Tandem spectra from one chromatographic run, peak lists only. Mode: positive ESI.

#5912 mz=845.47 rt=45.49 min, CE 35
469.18, 12; 533.25, 58; 534.36, 11; 553.27, 100; 554.26, 19; 683.53, 4; 761.33, 8; 762.38, 3

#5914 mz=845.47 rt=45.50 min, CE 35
303.16, 3; 469.16, 9; 521.09, 3; 533.24, 51; 534.26, 13; 553.24, 100; 554.29, 24; 683.36, 4; 761.23, 9

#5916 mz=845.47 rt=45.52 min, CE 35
469.24, 11; 533.22, 47; 534.34, 13; 553.25, 100; 554.23, 18; 683.40, 4; 761.30, 7; 762.53, 4

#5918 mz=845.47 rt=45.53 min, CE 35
469.20, 10; 521.32, 4; 533.30, 56; 534.27, 14; 553.26, 100; 554.15, 22; 683.36, 4; 761.33, 11; 762.46, 4

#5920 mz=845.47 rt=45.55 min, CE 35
469.21, 11; 521.22, 4; 533.24, 57; 534.23, 16; 553.25, 100; 554.24, 22; 683.38, 4; 761.38, 10

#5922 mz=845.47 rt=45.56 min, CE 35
469.15, 11; 521.29, 4; 533.26, 54; 534.29, 14; 553.19, 100; 554.25, 26; 683.34, 5; 761.34, 9; 762.35, 5

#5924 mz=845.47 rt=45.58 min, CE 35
391.41, 3; 469.24, 13; 505.25, 4; 521.20, 4; 533.29, 49; 534.36, 14; 553.25, 100; 554.24, 23; 761.35, 11; 762.50, 4

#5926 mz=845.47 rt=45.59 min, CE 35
469.20, 10; 505.26, 6; 521.27, 5; 533.28, 60; 534.35, 12; 553.20, 100; 554.22, 22; 761.32, 12

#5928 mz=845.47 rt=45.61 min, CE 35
469.22, 7; 505.20, 10; 521.32, 4; 533.20, 59; 534.34, 15; 553.23, 100; 554.34, 23; 581.44, 4; 683.44, 6; 761.28, 10; 762.40, 4

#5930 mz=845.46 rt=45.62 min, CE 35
303.22, 4; 469.15, 7; 505.26, 17; 533.26, 59; 534.21, 16; 553.21, 100; 554.23, 24; 581.28, 9; 683.41, 4; 747.41, 5; 761.27, 10; 762.26, 5

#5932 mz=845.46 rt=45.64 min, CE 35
303.16, 5; 391.21, 3; 469.16, 8; 505.22, 28; 506.34, 6; 521.20, 6; 533.20, 57; 534.25, 14; 553.28, 100; 554.27, 25; 579.41, 4; 581.29, 11; 683.32, 4; 747.32, 12; 748.45, 4; 761.32, 11; 762.27, 3

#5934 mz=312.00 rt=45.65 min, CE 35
177.09, 8; 179.03, 4; 182.19, 3; 203.85, 29; 205.02, 9; 206.07, 8; 209.15, 6; 210.20, 10; 211.06, 9; 218.11, 3; 244.09, 5; 245.16, 17; 246.01, 65; 247.05, 42; 248.03, 38; 249.10, 7; 267.98, 11; 268.98, 22; 269.91, 61; 271.02, 5; 282.03, 14; 282.96, 38; 283.95, 100; 285.03, 9

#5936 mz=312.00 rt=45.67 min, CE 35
177.09, 11; 179.10, 4; 180.15, 3; 182.08, 4; 202.11, 6; 203.19, 4; 204.00, 29; 205.08, 9; 206.01, 14; 208.00, 8; 209.13, 10; 210.09, 8; 211.10, 13; 243.95, 16; 245.24, 20; 246.10, 88; 247.13, 52; 248.03, 36; 249.01, 11; 267.95, 16; 268.98, 23; 269.98, 66; 270.91, 9; 282.00, 40; 283.05, 47; 284.01, 100; 285.10, 16

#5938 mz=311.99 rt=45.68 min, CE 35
177.05, 11; 179.04, 3; 201.95, 5; 203.05, 3; 203.99, 32; 205.06, 9; 206.00, 11; 208.09, 6; 209.10, 9; 210.07, 10; 211.13, 11; 227.07, 3; 241.97, 4; 244.13, 13; 245.14, 20; 246.05, 80; 247.07, 45; 248.00, 34; 249.03, 11; 267.94, 21; 269.02, 24; 269.92, 63; 270.97, 5; 281.97, 38; 283.07, 47; 284.01, 100; 285.14, 10

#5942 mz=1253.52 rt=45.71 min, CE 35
448.31, 3; 609.34, 100; 873.81, 7; 875.90, 6; 996.66, 5; 1215.92, 3; 1234.82, 9; 1235.95, 5

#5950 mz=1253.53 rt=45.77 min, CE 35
448.28, 3; 609.28, 100; 810.69, 4; 873.88, 8; 874.81, 4; 875.86, 6; 996.54, 4; 1234.85, 8; 1235.77, 6

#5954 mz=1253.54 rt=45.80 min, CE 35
609.35, 100; 811.05, 4; 873.93, 4; 875.91, 4; 996.67, 5; 997.68, 3; 1215.29, 3; 1234.85, 10; 1235.88, 6

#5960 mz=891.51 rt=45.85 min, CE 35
363.31, 4; 497.19, 12; 505.23, 5; 523.35, 5; 533.26, 9; 534.28, 4; 549.27, 12; 551.24, 85; 552.39, 19; 553.39, 3; 565.25, 68; 566.34, 17; 567.28, 19; 568.24, 6; 581.25, 100; 582.28, 27; 583.38, 9; 597.18, 3; 599.39, 3; 609.25, 5; 677.42, 3; 729.35, 5; 735.35, 5; 793.36, 6; 807.48, 5; 808.39, 4; 820.89, 3; 821.60, 7; 822.53, 4; 829.37, 7; 830.37, 3; 831.39, 4; 859.30, 4; 871.18, 5; 873.01, 4; 873.75, 11

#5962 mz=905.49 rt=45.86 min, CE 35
497.26, 9; 505.22, 21; 506.32, 6; 521.31, 3; 537.29, 39; 538.30, 11; 549.32, 3; 555.20, 7; 565.27, 100; 566.33, 24; 567.22, 3; 581.27, 53; 582.28, 12; 593.27, 4; 609.21, 17; 641.39, 7; 743.49, 6; 821.39, 9; 845.25, 20; 846.46, 14; 873.40, 8; 874.44, 4; 884.29, 4; 885.27, 7; 885.98, 6; 887.25, 8

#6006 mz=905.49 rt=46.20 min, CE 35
497.22, 10; 505.29, 49; 506.36, 13; 537.18, 4; 565.24, 100; 566.31, 22; 567.41, 4; 581.24, 74; 582.34, 20; 583.42, 3; 641.33, 10; 743.48, 6; 821.35, 11; 822.46, 4; 845.39, 28; 846.42, 13; 847.28, 4; 885.39, 3; 886.92, 3

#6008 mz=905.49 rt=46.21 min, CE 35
363.17, 5; 497.20, 15; 498.24, 4; 505.23, 63; 506.35, 13; 537.31, 5; 565.21, 100; 566.22, 24; 581.22, 78; 582.24, 23; 583.24, 5; 641.29, 13; 642.38, 4; 743.45, 6; 821.34, 11; 822.36, 5; 845.34, 27; 846.44, 17; 847.36, 4; 873.48, 3; 884.95, 4

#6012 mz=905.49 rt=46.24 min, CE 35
363.21, 4; 423.26, 4; 497.25, 11; 505.27, 52; 506.31, 14; 537.40, 3; 553.30, 4; 565.26, 100; 566.26, 23; 581.24, 80; 582.39, 19; 583.36, 4; 593.22, 3; 641.34, 17; 642.38, 6; 743.37, 6; 744.56, 4; 821.38, 10; 822.40, 5; 845.40, 34; 846.42, 12; 873.31, 5; 874.41, 3; 885.39, 6; 887.30, 6

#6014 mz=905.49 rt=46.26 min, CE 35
423.16, 6; 497.27, 10; 505.29, 59; 506.26, 18; 533.41, 3; 553.21, 8; 565.22, 100; 566.36, 17; 567.22, 4; 581.24, 71; 582.25, 21; 583.45, 3; 593.31, 5; 613.28, 3; 641.32, 22; 642.33, 8; 743.34, 4; 821.28, 11; 822.48, 5; 845.42, 38; 846.45, 18; 873.30, 9; 885.47, 14; 887.35, 8

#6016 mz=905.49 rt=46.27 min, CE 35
423.22, 8; 497.25, 11; 505.27, 89; 506.26, 21; 507.36, 5; 533.18, 5; 537.35, 4; 553.43, 8; 554.25, 3; 565.26, 100; 566.31, 23; 581.27, 67; 582.27, 20; 583.36, 8; 593.40, 7; 641.29, 31; 642.42, 8; 743.41, 8; 744.36, 4; 821.40, 15; 822.41, 5; 844.85, 4; 845.46, 37; 846.41, 18; 847.46, 4; 873.42, 10; 874.45, 4; 885.36, 10; 886.29, 5; 887.36, 5

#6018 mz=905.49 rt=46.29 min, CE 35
423.26, 12; 497.06, 8; 498.25, 5; 505.22, 83; 506.21, 24; 507.20, 4; 533.08, 3; 549.31, 4; 551.34, 3; 553.23, 13; 554.23, 4; 565.20, 100; 566.22, 23; 581.33, 75; 582.34, 24; 583.34, 8; 593.28, 6; 611.22, 4; 641.25, 36; 642.33, 14; 643.35, 4; 743.43, 11; 807.34, 4; 821.42, 6; 843.41, 8; 845.44, 52; 846.44, 18; 847.46, 8; 867.48, 5; 871.43, 5; 873.61, 10; 874.54, 5; 885.52, 19; 886.69, 9; 887.51, 9; 888.62, 4

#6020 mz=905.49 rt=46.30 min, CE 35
363.32, 4; 423.28, 13; 497.21, 12; 505.23, 100; 506.21, 23; 507.39, 7; 533.36, 7; 537.24, 10; 553.25, 22; 554.35, 6; 555.32, 5; 565.23, 92; 566.33, 18; 581.29, 82; 582.34, 20; 583.38, 6; 593.28, 7; 613.40, 7; 641.25, 58; 642.31, 17; 743.45, 10; 744.29, 5; 807.44, 5; 821.49, 10; 843.43, 9; 844.79, 7; 845.47, 39; 846.46, 20; 847.53, 7; 869.11, 4; 871.43, 8; 873.48, 15; 874.52, 8; 885.04, 17; 885.90, 15; 887.47, 16

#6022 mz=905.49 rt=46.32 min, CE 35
423.32, 10; 469.09, 6; 497.20, 13; 505.22, 100; 506.23, 27; 507.19, 4; 533.46, 7; 537.32, 13; 551.37, 5; 553.41, 21; 554.38, 6; 565.21, 71; 566.39, 16; 581.32, 64; 582.38, 16; 583.37, 9; 593.32, 13; 609.23, 7; 613.32, 7; 641.28, 59; 642.25, 16; 743.38, 9; 843.35, 9; 844.45, 5; 845.44, 52; 846.46, 23; 847.53, 10; 867.53, 9; 871.33, 6; 873.48, 21; 874.53, 9; 875.60, 5; 885.02, 18; 885.95, 14; 886.81, 11; 887.69, 9

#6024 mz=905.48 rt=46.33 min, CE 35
423.30, 8; 505.28, 100; 506.28, 23; 533.32, 7; 537.29, 17; 538.29, 5; 553.25, 21; 554.26, 11; 555.34, 4; 565.23, 43; 566.31, 12; 581.28, 34; 582.31, 12; 583.44, 9; 593.33, 15; 594.38, 6; 609.32, 9; 611.38, 4; 613.38, 5; 641.24, 37; 642.31, 14; 743.35, 4; 807.38, 5; 843.47, 9; 844.59, 6; 845.44, 33; 846.44, 15; 847.56, 5; 867.81, 7; 873.45, 13; 874.45, 9; 885.04, 14; 885.83, 9; 886.52, 5; 887.27, 15; 888.56, 4

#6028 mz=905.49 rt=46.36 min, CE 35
423.26, 14; 469.14, 11; 505.26, 100; 506.28, 25; 521.30, 8; 533.24, 12; 537.27, 26; 538.28, 5; 553.22, 62; 554.20, 16; 565.21, 51; 566.25, 10; 581.26, 30; 582.62, 11; 583.57, 6; 593.21, 36; 594.26, 10; 609.45, 13; 610.36, 6; 613.39, 5; 640.72, 11; 641.33, 49; 642.30, 15; 743.60, 6; 744.84, 6; 807.35, 9; 843.49, 11; 845.48, 44; 846.49, 16; 873.52, 17; 874.64, 11; 885.18, 12; 885.92, 7; 887.16, 21; 887.87, 8; 888.79, 5

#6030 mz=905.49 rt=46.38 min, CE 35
413.40, 7; 423.33, 12; 469.25, 10; 505.24, 100; 506.22, 24; 521.32, 7; 533.33, 9; 537.25, 32; 538.36, 6; 553.29, 74; 554.36, 19; 565.21, 45; 566.13, 10; 581.30, 35; 582.41, 6; 593.23, 44; 594.35, 13; 609.24, 26; 610.41, 7; 611.38, 9; 613.32, 7; 641.21, 60; 642.30, 17; 743.52, 7; 807.53, 12; 821.34, 9; 843.47, 11; 845.48, 54; 846.55, 12; 847.54, 7; 873.45, 17; 874.56, 7; 884.53, 12; 885.50, 21; 886.49, 8; 887.43, 9

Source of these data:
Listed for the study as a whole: Arabidopsis thaliana, blank sample
Acquired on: LTQ-FT (Thermo Fisher Scientific)
Sample: genotype: wild-type; ecotype: Col-0; organism: Arabidopsis thaliana
Study: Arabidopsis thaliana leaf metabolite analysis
